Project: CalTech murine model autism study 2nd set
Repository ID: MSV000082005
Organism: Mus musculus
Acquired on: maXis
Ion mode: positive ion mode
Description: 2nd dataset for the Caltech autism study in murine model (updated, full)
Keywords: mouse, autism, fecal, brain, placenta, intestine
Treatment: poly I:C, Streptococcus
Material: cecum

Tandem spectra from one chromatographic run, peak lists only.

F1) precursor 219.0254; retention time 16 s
90.9788   7%; 121.1568   5%; 130.0890   6%;
149.9947   7%; 150.9880   8%; 156.0987   5%;
160.9839   5%; 170.0819   7%; 172.0330   4%;
174.0241   5%; 219.0244   100%

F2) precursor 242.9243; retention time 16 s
104.1057   22%; 105.1103   22%; 106.9489   100%;
135.0919   18%; 169.0878   17%; 170.1446   16%;
173.0525   19%; 174.9422   64%; 175.0609   21%;
190.0918   18%; 191.0980   18%; 203.0428   20%;
223.9872   16%; 241.1445   18%

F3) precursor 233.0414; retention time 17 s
84.0823   16%; 97.0296   14%; 100.0754   14%;
112.0759   13%; 118.0842   20%; 120.0863   12%;
142.0781   12%; 145.1006   12%; 174.0912   16%;
205.0248   19%; 214.1087   20%; 215.1078   20%;
216.1221   19%; 233.0410   100%

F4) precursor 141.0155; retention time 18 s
81.0450   3%; 94.0508   2%; 95.0591   6%;
112.8899   2%; 123.0546   72%; 124.0416   3%;
124.0572   2%; 141.0149   100%

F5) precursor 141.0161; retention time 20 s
81.0477   6%; 95.0607   4%; 112.0385   2%;
122.0259   3%; 122.0435   2%; 122.0699   1%;
123.0566   64%; 124.0600   2%; 141.0160   100%

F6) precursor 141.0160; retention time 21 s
81.0476   1%; 95.0609   2%; 98.9780   1%;
111.0221   1%; 112.0380   2%; 122.0229   1%;
123.0550   22%; 124.0394   1%; 124.0607   1%;
125.0759   1%; 141.0159   100%

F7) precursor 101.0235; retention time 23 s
83.0512   5%; 101.0238   100%

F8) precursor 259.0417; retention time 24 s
126.0439   4%; 129.0998   2%; 141.0159   100%;
141.0512   13%; 142.0202   7%; 222.0711   2%;
231.0345   4%

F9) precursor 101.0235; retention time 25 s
83.0513   5%; 90.9481   3%; 91.0381   2%;
101.0237   100%

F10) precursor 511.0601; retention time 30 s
156.9812   21%; 174.9911   44%; 175.9908   3%;
193.0023   45%; 211.0109   3%; 256.9941   4%;
275.0076   75%; 275.0442   4%; 276.0111   7%;
293.0177   100%; 294.0214   8%; 316.0364   5%;
393.0347   38%; 394.0376   4%

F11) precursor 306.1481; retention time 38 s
84.0814   19%; 127.0504   6%; 128.0670   6%;
132.0830   100%; 133.0688   5%; 148.0591   6%;
170.0468   6%; 185.0701   7%; 190.0497   7%;
191.0881   5%; 225.1021   6%; 290.1223   6%;
304.1458   22%; 306.1480   63%

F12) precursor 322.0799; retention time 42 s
84.0403   8%; 112.0508   100%; 130.0845   10%;
135.0462   8%; 146.0606   11%; 170.1164   8%;
221.0946   12%; 227.1613   7%; 239.1555   10%;
256.0730   7%; 306.1682   7%; 320.1187   11%;
320.1263   12%; 320.1665   16%

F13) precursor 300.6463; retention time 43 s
98.0599   48%; 123.0530   67%; 128.1086   40%;
156.0714   37%; 176.0930   100%; 182.0849   39%;
193.0354   72%; 221.1270   93%; 239.1010   38%;
246.1191   50%; 263.1444   91%; 282.1374   53%;
284.1127   48%; 299.1044   78%

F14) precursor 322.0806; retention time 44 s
81.0382   18%; 101.1139   7%; 112.0518   100%;
127.0431   9%; 171.0588   7%; 176.0772   11%;
186.0857   11%; 193.0422   9%; 201.1207   7%;
263.1460   9%; 275.0869   11%; 320.1360   16%;
320.1659   11%; 322.0802   7%

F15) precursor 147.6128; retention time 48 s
75.0951   10%; 93.0643   9%; 100.0750   10%;
105.0211   8%; 105.0397   10%; 107.0485   100%;
108.0522   16%; 115.0342   8%; 121.0589   7%;
129.1414   7%; 130.0785   6%; 139.1025   26%;
144.9708   9%

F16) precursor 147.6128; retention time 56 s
84.0447   5%; 84.0810   3%; 84.9584   4%;
100.0831   2%; 102.0542   3%; 107.0499   100%;
108.0527   7%; 108.8537   2%; 121.0643   19%;
129.1410   10%; 130.0419   2%; 130.1340   3%;
139.1003   14%; 146.0481   3%

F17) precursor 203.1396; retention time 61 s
86.0980   25%; 101.0604   25%; 114.0297   10%;
132.1042   27%; 156.0981   9%; 157.0209   11%;
157.1305   14%; 158.1223   28%; 175.0234   17%;
175.1264   13%; 177.0232   9%; 185.0828   11%;
193.0415   42%; 203.1359   100%

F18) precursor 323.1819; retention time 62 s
127.0870   92%; 128.0914   22%; 146.0598   14%;
150.0545   18%; 167.0781   12%; 219.0748   19%;
220.1078   15%; 238.1533   35%; 264.1359   100%;
265.1375   15%; 293.0802   13%; 305.0725   15%;
312.1453   16%; 323.1841   74%

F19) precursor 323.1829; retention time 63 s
127.0863   100%; 128.0881   20%; 137.1045   9%;
148.0399   15%; 150.0525   13%; 176.0689   18%;
219.0717   11%; 238.1588   19%; 264.0820   11%;
264.1347   78%; 265.1374   17%; 278.1249   10%;
305.1492   9%; 323.1824   82%

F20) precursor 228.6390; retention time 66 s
100.0473   33%; 107.0469   41%; 112.0841   49%;
133.0345   62%; 175.0829   45%; 182.0463   37%;
183.0788   36%; 202.1214   55%; 206.1133   79%;
209.0811   35%; 211.1476   77%; 217.0509   51%;
220.1367   100%; 227.1146   46%

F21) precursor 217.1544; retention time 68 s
84.0815   15%; 107.0506   18%; 117.0715   10%;
136.9285   11%; 139.9973   9%; 171.1432   9%;
184.1219   11%; 189.0693   13%; 193.0077   15%;
199.1111   9%; 200.1403   9%; 211.0107   16%;
212.0297   9%; 217.1562   100%

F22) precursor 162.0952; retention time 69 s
86.0355   100%; 94.0667   7%; 101.1062   9%;
102.1145   4%; 104.0520   6%; 106.0626   4%;
122.0571   4%; 127.0863   17%; 137.0614   11%;
138.0537   9%; 140.0943   6%; 141.0731   4%;
150.0551   19%; 151.0552   5%

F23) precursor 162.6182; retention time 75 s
86.0385   3%; 100.0736   3%; 101.0796   3%;
129.1365   9%; 130.1434   3%; 137.0598   100%;
138.0608   5%; 146.1667   27%; 147.1659   3%;
154.1044   20%

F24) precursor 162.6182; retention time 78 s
86.0349   10%; 101.0732   5%; 112.1102   6%;
116.0465   5%; 116.0828   8%; 120.0847   7%;
121.0314   6%; 129.1405   7%; 137.0588   100%;
138.0626   7%; 140.1008   8%; 146.1670   14%;
151.0721   7%; 154.1071   9%

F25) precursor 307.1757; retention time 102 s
85.0290   6%; 86.0983   5%; 110.0741   4%;
112.0880   24%; 129.0978   4%; 146.0270   13%;
183.1017   4%; 209.1157   8%; 227.1283   4%;
288.1672   4%; 305.1207   6%; 305.1473   7%;
305.1899   5%; 307.1758   100%

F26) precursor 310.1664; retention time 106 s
85.0288   42%; 86.0948   11%; 116.0687   7%;
121.0675   15%; 127.0400   8%; 149.0577   17%;
208.0945   9%; 228.1253   7%; 236.0921   13%;
250.1115   9%; 253.1165   11%; 278.1049   13%;
291.1313   15%; 310.1654   100%

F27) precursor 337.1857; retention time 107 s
110.0737   6%; 112.0886   24%; 116.0669   5%;
159.0953   6%; 167.0704   8%; 174.0881   6%;
260.1181   5%; 271.1110   5%; 294.1327   6%;
317.1446   9%; 322.1331   7%; 335.1320   9%;
335.1640   20%; 337.1869   100%

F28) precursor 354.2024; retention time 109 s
116.0695   23%; 130.0888   21%; 136.0714   19%;
208.1149   25%; 237.0757   20%; 308.1985   39%;
334.0887   23%; 336.1472   25%; 352.1302   49%;
352.1568   31%; 352.1910   33%; 352.2126   27%;
352.2435   23%; 354.2030   100%

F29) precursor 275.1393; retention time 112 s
86.0970   5%; 130.0691   4%; 132.0784   5%;
133.1000   4%; 182.0789   4%; 191.0847   4%;
199.0599   4%; 233.0788   5%; 238.1427   6%;
256.1165   6%; 256.1384   6%; 257.1561   4%;
273.1819   6%; 275.1388   100%

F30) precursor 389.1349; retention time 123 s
86.0969   26%; 96.0469   14%; 116.0666   21%;
164.0347   22%; 177.0568   15%; 178.0484   13%;
182.1155   12%; 213.1198   14%; 224.0554   100%;
370.2008   12%; 373.1613   16%; 387.0998   14%;
387.1950   63%; 389.1306   67%

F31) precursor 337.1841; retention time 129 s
86.0983   37%; 104.0520   18%; 116.0691   27%;
128.0694   18%; 132.0793   43%; 144.1038   54%;
175.0376   24%; 177.0566   30%; 178.0862   81%;
207.0645   33%; 209.0815   44%; 335.1707   37%;
335.2321   22%; 337.1856   100%

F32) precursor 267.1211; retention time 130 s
84.0835   11%; 131.0817   11%; 147.1019   11%;
198.0528   11%; 206.0804   14%; 218.0794   11%;
218.1219   14%; 220.1320   19%; 221.1378   22%;
236.1291   11%; 248.1371   14%; 249.1134   15%;
252.1625   11%; 267.1183   100%

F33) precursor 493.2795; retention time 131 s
86.0964   14%; 120.0824   14%; 123.0452   8%;
166.0899   11%; 167.0846   9%; 223.1159   8%;
251.0641   13%; 265.0867   9%; 490.1658   8%;
490.2373   11%; 490.6910   8%; 491.1885   15%;
491.2489   19%; 493.2816   100%

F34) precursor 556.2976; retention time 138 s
147.0600   11%; 209.0934   8%; 213.1235   100%;
214.1265   7%; 227.1027   10%; 245.1142   4%;
295.1265   17%; 344.1817   10%; 407.1784   5%;
425.1890   25%; 426.1891   5%; 537.2391   7%;
554.2863   4%; 556.2964   3%

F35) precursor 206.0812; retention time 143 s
84.0830   16%; 118.0641   15%; 143.0772   21%;
151.1075   12%; 160.0716   12%; 173.0289   15%;
178.1662   21%; 183.0995   15%; 185.0450   16%;
187.0458   13%; 188.0678   16%; 188.1481   23%;
193.0584   12%; 206.0831   100%

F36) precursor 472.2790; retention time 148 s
86.0945   16%; 180.1031   30%; 188.1037   14%;
191.0818   38%; 203.0667   14%; 206.1179   39%;
213.1182   15%; 223.1072   14%; 451.1680   19%;
452.1762   19%; 469.2504   17%; 470.2253   40%;
470.2817   25%; 472.2802   100%

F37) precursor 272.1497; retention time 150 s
151.0665   23%; 159.1187   23%; 164.1143   22%;
167.0724   21%; 180.0958   33%; 206.1172   34%;
222.1126   100%; 225.0929   21%; 238.0493   21%;
240.1435   23%; 252.1698   42%; 253.1732   47%;
255.1772   23%; 272.1502   84%

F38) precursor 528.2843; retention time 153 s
130.0867   9%; 147.0786   10%; 203.0855   12%;
213.1228   100%; 214.1239   10%; 287.1505   8%;
511.2119   8%; 525.2253   24%; 525.2684   8%;
525.3188   10%; 525.7708   11%; 526.1200   8%;
526.1977   14%; 526.2476   17%

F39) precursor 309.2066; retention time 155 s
99.0802   11%; 126.0954   15%; 131.0763   12%;
133.1003   21%; 148.1136   14%; 156.0755   13%;
189.1199   13%; 263.1490   26%; 273.1877   17%;
291.1902   35%; 292.1919   26%; 307.1572   18%;
307.6641   15%; 309.2075   100%

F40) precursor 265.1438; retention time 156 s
113.0261   55%; 113.0613   58%; 121.0639   66%;
148.0999   100%; 159.1189   63%; 160.1214   66%;
161.1323   72%; 187.1132   70%; 205.1200   61%;
214.0990   70%; 234.1511   63%; 249.0048   75%;
249.1096   70%; 255.0671   55%

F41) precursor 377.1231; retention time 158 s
86.0976   32%; 116.0746   21%; 137.0232   100%;
149.0589   63%; 161.0603   21%; 181.0485   29%;
183.0654   22%; 195.0681   76%; 245.1227   20%;
279.1775   18%; 375.1125   22%; 375.1522   42%;
375.2005   37%; 377.1200   64%

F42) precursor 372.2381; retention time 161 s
84.0808   9%; 85.0281   9%; 123.1144   12%;
133.1010   9%; 148.1146   8%; 167.0697   8%;
177.1050   7%; 189.0540   8%; 346.1789   7%;
352.1455   8%; 356.1652   8%; 370.2103   16%;
370.2507   10%; 372.2386   100%

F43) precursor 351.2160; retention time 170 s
147.1133   21%; 151.1120   16%; 180.1014   15%;
195.1146   22%; 237.1238   14%; 251.1794   15%;
285.1862   23%; 305.2091   32%; 315.1952   29%;
333.2010   23%; 335.1904   16%; 349.1608   15%;
349.2013   25%; 351.2206   100%

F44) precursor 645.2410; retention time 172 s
127.0379   92%; 147.0799   27%; 180.1017   39%;
188.0679   30%; 208.1060   27%; 213.1232   28%;
270.0896   25%; 289.0931   100%; 339.1403   33%;
600.2496   26%; 642.2217   31%; 642.3439   29%;
643.2691   33%; 643.4005   26%

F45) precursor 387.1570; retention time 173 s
125.0611   4%; 126.0911   5%; 138.0673   4%;
138.0925   4%; 151.0709   4%; 180.1007   100%;
181.1049   12%; 283.0957   5%; 305.1854   40%;
325.0924   4%; 357.2093   5%; 367.0814   7%;
385.1857   7%; 385.2200   5%

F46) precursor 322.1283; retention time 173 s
174.0910   15%; 180.0397   18%; 180.0996   12%;
202.0892   10%; 204.1007   11%; 205.0711   12%;
206.0737   12%; 256.0973   11%; 275.1120   18%;
292.1198   24%; 303.1674   12%; 304.1169   100%;
305.1206   19%; 322.1266   69%

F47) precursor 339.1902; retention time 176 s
123.0456   9%; 124.0816   8%; 133.1023   6%;
136.0736   12%; 164.0717   84%; 165.0765   6%;
171.1147   6%; 182.0828   100%; 183.0784   8%;
314.6730   7%; 323.1573   8%; 337.1182   10%;
337.1527   9%; 337.2082   19%

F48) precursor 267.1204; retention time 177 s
94.0623   14%; 145.0613   10%; 156.0747   25%;
167.0974   10%; 205.1331   10%; 211.1285   13%;
219.0903   11%; 221.2463   12%; 223.1144   10%;
243.0278   9%; 248.1241   12%; 249.1144   10%;
250.1492   10%; 267.1211   100%

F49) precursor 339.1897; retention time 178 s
84.0843   10%; 116.0720   15%; 123.0446   26%;
136.0736   17%; 164.0706   65%; 168.1014   12%;
182.0808   100%; 202.9998   15%; 276.1355   14%;
312.1621   10%; 323.0549   14%; 337.1132   19%;
337.1768   12%; 339.1862   26%

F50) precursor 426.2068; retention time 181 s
116.0729   6%; 120.0791   4%; 126.0934   4%;
137.0571   5%; 175.0711   4%; 180.1023   100%;
181.1054   12%; 193.0869   6%; 235.0962   10%;
305.1867   44%; 306.1901   7%; 407.0841   6%;
424.1889   6%; 424.2608   13%

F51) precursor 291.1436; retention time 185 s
101.0589   100%; 110.0667   59%; 120.0806   50%;
121.0629   52%; 122.1035   57%; 132.0999   60%;
135.0743   55%; 159.1163   49%; 164.0347   59%;
164.0693   49%; 188.0532   70%; 210.1484   65%;
275.1847   56%; 289.1844   55%

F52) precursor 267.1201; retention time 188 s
95.0540   5%; 109.0529   4%; 121.0962   4%;
150.0559   4%; 181.0867   7%; 211.1747   6%;
219.1373   6%; 227.0761   8%; 230.1709   4%;
236.0972   4%; 248.1436   10%; 250.1668   8%;
265.0388   4%; 267.1186   100%

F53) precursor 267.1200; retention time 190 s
86.0636   8%; 86.0970   8%; 132.1162   7%;
149.0930   8%; 171.1043   8%; 187.1103   11%;
220.1330   9%; 222.1193   10%; 228.1205   8%;
231.1404   11%; 242.1444   13%; 248.1277   11%;
255.0526   8%; 267.1201   100%

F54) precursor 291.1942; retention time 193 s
81.0709   45%; 120.0808   35%; 126.0951   22%;
144.1043   36%; 149.0958   23%; 189.1628   19%;
204.1016   20%; 227.0448   21%; 253.1685   22%;
270.1539   19%; 272.0960   33%; 273.0901   23%;
273.1849   22%; 291.1935   100%

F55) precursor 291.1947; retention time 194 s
81.0695   18%; 121.0997   13%; 131.0856   15%;
132.0893   13%; 133.1032   16%; 145.1024   20%;
159.0814   15%; 173.1329   22%; 184.1249   16%;
188.1139   16%; 223.1483   15%; 273.1867   17%;
273.2238   25%; 291.1988   100%

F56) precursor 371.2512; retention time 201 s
95.0850   44%; 121.0611   46%; 147.1168   41%;
155.0728   44%; 215.1302   44%; 259.0844   43%;
299.2020   49%; 325.2041   48%; 328.2249   43%;
335.2229   51%; 337.2392   72%; 353.1852   45%;
369.1373   79%; 369.2271   100%

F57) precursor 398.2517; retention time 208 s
79.0535   39%; 84.0810   28%; 130.0644   25%;
130.0850   22%; 157.1003   28%; 275.1712   23%;
312.1550   27%; 332.9907   28%; 379.2960   24%;
380.2513   27%; 396.1931   28%; 396.2142   36%;
396.2518   35%; 398.2496   100%

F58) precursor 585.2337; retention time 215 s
137.0603   100%; 138.0637   12%; 163.0755   8%;
167.0690   16%; 181.0842   17%; 203.0664   9%;
221.0767   7%; 343.1638   13%; 344.1749   7%;
345.1848   7%; 428.2389   6%; 582.3051   6%;
583.2189   8%; 583.3068   7%

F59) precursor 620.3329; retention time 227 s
85.0276   9%; 137.0596   14%; 206.1165   72%;
277.1934   34%; 454.2720   21%; 455.2680   13%;
472.2846   24%; 473.2771   12%; 502.2637   8%;
520.2670   10%; 617.2933   9%; 617.3450   11%;
618.2373   8%; 620.3304   100%

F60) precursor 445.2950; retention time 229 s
93.0718   15%; 107.0527   15%; 131.0853   15%;
135.1180   16%; 136.0619   21%; 237.1857   20%;
270.2026   17%; 365.2839   18%; 426.1891   19%;
427.2720   16%; 442.2973   16%; 443.2494   32%;
443.2873   20%; 445.2976   100%

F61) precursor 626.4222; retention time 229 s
86.0976   4%; 180.1010   10%; 198.1223   9%;
199.1817   4%; 216.1322   7%; 298.2126   10%;
329.2161   7%; 400.2560   4%; 513.3359   7%;
609.3297   6%; 623.0334   4%; 623.2802   5%;
624.3425   4%; 626.4235   100%

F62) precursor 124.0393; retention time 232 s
122.9394   1%; 123.0558   17%; 123.0795   12%;
123.1460   1%; 124.0395   100%; 124.0820   3%

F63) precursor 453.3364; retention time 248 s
95.0859   7%; 109.1014   8%; 133.1017   6%;
156.0759   11%; 173.1326   7%; 203.1795   6%;
211.1456   7%; 217.1963   6%; 237.1551   6%;
243.2110   7%; 396.3015   6%; 435.3233   6%;
451.3019   6%; 453.3340   100%

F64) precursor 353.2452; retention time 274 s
131.0887   6%; 147.1150   11%; 148.0784   6%;
166.0891   6%; 169.0976   10%; 181.0901   9%;
223.1500   7%; 249.1066   11%; 253.1941   6%;
267.1288   11%; 317.1732   6%; 318.1881   6%;
335.1944   6%; 353.2412   100%

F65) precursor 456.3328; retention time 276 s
85.0301   9%; 119.0829   7%; 121.1004   8%;
131.0827   7%; 145.1030   10%; 147.1178   9%;
171.1106   10%; 231.1727   7%; 437.3464   10%;
438.3533   11%; 454.2441   9%; 454.2864   10%;
454.3388   10%; 456.3311   100%

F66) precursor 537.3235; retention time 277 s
109.0997   69%; 163.0751   75%; 201.1648   93%;
215.1818   100%; 439.2961   77%; 439.3517   64%;
457.3057   83%; 469.3302   86%; 487.3075   63%;
487.3463   77%; 520.3207   85%; 523.3343   76%;
535.3055   77%; 537.3314   79%

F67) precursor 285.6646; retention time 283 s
200.1113   10%; 206.1124   31%; 215.1195   54%;
224.1255   100%; 233.1289   50%; 236.1303   16%;
242.1353   63%; 251.1381   21%; 260.1484   25%;
263.1607   13%; 269.0831   10%; 272.1551   39%;
274.1566   27%; 283.1686   20%

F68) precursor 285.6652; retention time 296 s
157.1038   14%; 197.0517   9%; 203.1040   20%;
206.1199   19%; 209.1193   9%; 215.1199   84%;
224.1266   100%; 233.1315   88%; 242.1338   25%;
260.1479   27%; 263.1531   49%; 272.1549   39%;
274.1559   26%; 275.1631   8%

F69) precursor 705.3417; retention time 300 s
126.0224   14%; 162.0553   33%; 199.1503   22%;
208.0631   39%; 209.1308   17%; 227.1429   25%;
227.1790   17%; 292.1180   15%; 337.2527   45%;
462.2687   100%; 463.2733   25%; 669.3345   14%;
687.3364   25%; 705.3475   92%

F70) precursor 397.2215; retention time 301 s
179.0710   17%; 203.0733   18%; 221.0836   80%;
239.0626   16%; 239.0917   100%; 277.1418   19%;
313.1623   72%; 314.1702   19%; 361.1970   24%;
379.2114   52%; 379.2876   30%; 380.2155   17%;
395.2441   16%; 395.2957   27%

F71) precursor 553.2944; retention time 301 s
85.0276   9%; 119.0862   9%; 120.0818   8%;
130.0819   7%; 137.0576   15%; 219.1026   7%;
331.1977   8%; 453.2660   6%; 502.3043   7%;
520.3051   7%; 533.2992   6%; 550.3925   10%;
551.3684   9%; 553.2929   100%

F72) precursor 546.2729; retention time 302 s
123.0443   12%; 133.1046   3%; 163.0737   3%;
277.2119   3%; 305.2094   9%; 407.2340   4%;
441.3134   3%; 466.3167   100%; 467.3224   26%;
468.3219   6%; 543.3003   6%; 543.3621   14%;
544.3016   4%; 544.3634   8%

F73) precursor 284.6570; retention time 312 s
197.0767   6%; 213.1129   11%; 214.1095   21%;
223.1170   100%; 225.1095   9%; 232.0942   6%;
232.1236   79%; 235.1285   7%; 250.1317   8%;
253.1324   9%; 262.1426   15%; 271.1493   11%;
273.1512   36%; 274.1517   9%

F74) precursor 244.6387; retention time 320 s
81.0695   7%; 145.1034   9%; 165.1304   7%;
169.0674   7%; 170.0768   8%; 184.0934   7%;
187.0983   9%; 212.1090   7%; 215.1229   13%;
224.1249   51%; 225.1247   14%; 233.1301   71%;
242.1375   100%; 243.1365   15%

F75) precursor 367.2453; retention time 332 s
203.1030   7%; 225.1061   5%; 238.1176   7%;
317.1491   9%; 320.3007   5%; 334.3160   7%;
336.1767   10%; 347.1756   6%; 349.1555   6%;
350.2783   9%; 351.2832   8%; 365.2009   5%;
365.2530   5%; 367.2464   100%

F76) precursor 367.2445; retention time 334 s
110.0692   4%; 151.0759   5%; 207.1492   4%;
207.8475   6%; 280.2643   6%; 300.2912   5%;
322.3039   4%; 333.1649   5%; 349.1966   5%;
350.2891   10%; 351.1473   4%; 365.2012   12%;
365.2245   11%; 367.2444   100%

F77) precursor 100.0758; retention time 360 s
97.9886   7%; 100.0760   100%

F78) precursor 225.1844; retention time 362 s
95.0845   5%; 113.9637   8%; 129.0907   7%;
143.9598   9%; 170.0656   8%; 179.1772   5%;
183.1397   4%; 188.1036   5%; 191.1725   5%;
195.1390   6%; 207.1396   5%; 209.1147   6%;
212.9587   6%; 225.1856   100%

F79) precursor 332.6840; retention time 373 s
149.0643   39%; 151.0742   34%; 175.1470   30%;
187.1100   33%; 196.1112   26%; 218.1501   47%;
227.1531   36%; 237.1659   25%; 239.1381   34%;
240.1463   100%; 262.1426   43%; 271.1442   40%;
280.1508   61%; 312.1537   32%

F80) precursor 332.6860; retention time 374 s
95.0864   30%; 189.1647   53%; 201.1704   32%;
211.1259   32%; 218.1470   43%; 230.1367   43%;
235.1518   30%; 240.1430   69%; 249.1496   88%;
262.1404   96%; 263.0844   30%; 271.1459   100%;
280.1537   35%; 321.1798   44%

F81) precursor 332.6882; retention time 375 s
113.9628   48%; 149.0583   64%; 151.0767   55%;
159.1185   69%; 218.1477   40%; 227.1557   38%;
240.1433   44%; 249.1531   69%; 262.1357   40%;
271.1426   100%; 280.1416   44%; 297.2422   80%;
321.1742   58%; 331.1422   38%

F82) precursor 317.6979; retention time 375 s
145.1087   19%; 232.0936   15%; 239.1511   15%;
250.1540   18%; 256.1615   39%; 258.1739   15%;
259.1002   17%; 265.1682   22%; 274.1699   16%;
280.2411   19%; 282.0293   16%; 303.6863   47%;
306.1900   100%; 315.2026   22%

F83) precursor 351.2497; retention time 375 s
150.0806   13%; 189.0480   14%; 189.1687   14%;
217.0800   15%; 239.2518   14%; 258.1548   25%;
281.1389   16%; 291.1538   16%; 295.1227   14%;
321.1709   26%; 322.2403   42%; 349.1518   16%;
349.2964   19%; 351.2515   100%

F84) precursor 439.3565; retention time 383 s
105.0701   28%; 111.0780   27%; 119.0843   24%;
145.0970   26%; 169.0992   18%; 191.1087   20%;
217.1994   16%; 235.1717   22%; 369.2719   18%;
421.3500   31%; 423.3534   19%; 437.1906   41%;
437.3382   23%; 439.3528   100%

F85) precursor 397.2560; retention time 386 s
98.1053   5%; 130.9729   4%; 173.1324   5%;
192.0691   4%; 229.1600   4%; 240.0866   4%;
269.1681   4%; 291.0937   4%; 317.2574   4%;
379.2178   4%; 391.2418   6%; 395.1997   5%;
395.2992   15%; 397.2547   100%

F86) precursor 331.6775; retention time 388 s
118.0869   84%; 149.0582   67%; 177.1685   48%;
227.1359   48%; 241.2182   69%; 252.1574   77%;
270.1511   88%; 275.1302   54%; 306.1676   96%;
306.6797   83%; 309.1686   53%; 310.1621   55%;
320.1703   100%; 329.1778   47%

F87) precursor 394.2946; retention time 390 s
96.0439   13%; 137.1387   6%; 145.0965   6%;
205.0750   6%; 206.0797   5%; 231.0867   6%;
233.0759   6%; 241.1924   5%; 251.0796   10%;
346.1554   7%; 349.2383   6%; 392.1584   9%;
392.2723   5%; 394.2934   100%

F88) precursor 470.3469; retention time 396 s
129.0675   5%; 131.0869   5%; 133.0984   8%;
135.1172   7%; 149.1354   6%; 159.1168   7%;
185.1304   5%; 199.1507   6%; 277.2115   5%;
361.2455   5%; 449.2542   5%; 451.3234   7%;
452.3517   5%; 470.3445   100%

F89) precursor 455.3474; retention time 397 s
95.0874   73%; 149.1331   41%; 155.0122   44%;
161.1326   54%; 173.1311   59%; 177.1650   75%;
187.1471   62%; 189.1584   47%; 199.1500   40%;
217.1568   53%; 437.3385   96%; 439.3330   73%;
453.2751   56%; 455.3513   100%

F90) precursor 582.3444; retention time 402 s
144.0624   5%; 145.0496   7%; 146.0584   41%;
147.0675   9%; 174.0551   40%; 184.0796   6%;
192.0647   100%; 193.0696   17%; 246.1561   6%;
259.1738   5%; 355.2644   46%; 439.3524   6%;
579.3557   5%; 582.3472   9%

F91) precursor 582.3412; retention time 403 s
127.0423   5%; 145.1005   8%; 146.0595   37%;
162.1395   5%; 165.1256   4%; 174.0530   24%;
192.0655   100%; 193.0651   14%; 245.1504   5%;
246.1589   5%; 355.2631   43%; 439.3526   7%;
546.3103   5%; 564.3369   10%
